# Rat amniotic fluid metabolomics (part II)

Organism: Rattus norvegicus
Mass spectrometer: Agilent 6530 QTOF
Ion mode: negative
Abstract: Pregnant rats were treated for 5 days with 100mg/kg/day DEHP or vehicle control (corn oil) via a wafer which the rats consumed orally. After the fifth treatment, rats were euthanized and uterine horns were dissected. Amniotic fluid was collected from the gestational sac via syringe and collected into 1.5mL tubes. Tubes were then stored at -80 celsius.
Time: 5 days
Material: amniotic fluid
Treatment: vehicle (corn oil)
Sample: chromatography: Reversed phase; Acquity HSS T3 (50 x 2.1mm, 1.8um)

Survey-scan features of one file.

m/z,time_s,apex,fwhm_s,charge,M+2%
365.140,1308,1.5e3,24,-,-
316.946,1308,9.5e2,36,-,-
234.911,1308,9.3e2,16,-,-
211.916,1308,9.1e2,19,-,-
366.211,1308,2.6e3,3,-,-
285.242,1308,2.3e3,7,-,-
243.196,1308,2.0e3,5,-,-
215.870,1308,1.3e3,10,-,-
526.319,1308,1.3e3,3,-,-
474.258,1308,9.4e2,4,-,-
297.238,1309,3.9e3,13,1,-
424.285,1309,3.2e3,4,1,-
235.171,1309,2.3e3,3,-,-
135.899,1309,1.3e3,28,-,-
281.864,1309,1.0e3,27,-,-
967.012,1309,1.0e3,4,-,-
606.302,1310,3.5e3,7,1,-
269.212,1310,1.5e3,5,1,-
668.273,1310,1.3e3,8,1,-
610.245,1310,1.1e3,8,1,-
624.260,1310,9.2e2,4,1,-
260.908,1311,1.2e3,21,-,-
190.926,1311,1.1e3,7,-,-
450.263,1311,3.9e3,4,1,-
232.914,1311,2.0e3,16,-,-
482.874,1311,9.3e2,17,-,-
293.211,1312,2.5e3,4,-,-
298.156,1313,3.5e3,27,-,-
621.320,1313,3.2e3,3,1,40
429.299,1313,1.9e3,3,1,-
475.303,1313,1.3e3,4,-,-
99.927,1313,1.0e3,16,-,-
179.054,1313,9.9e2,15,-,-
257.820,1313,9.8e2,23,-,-
215.868,1314,1.4e3,4,-,-
596.274,1314,1.1e3,7,-,-
265.858,1314,9.2e2,7,-,-
184.913,1314,1.3e3,28,-,-
238.930,1314,1.0e3,16,-,-
440.888,1315,1.7e3,101,-,-
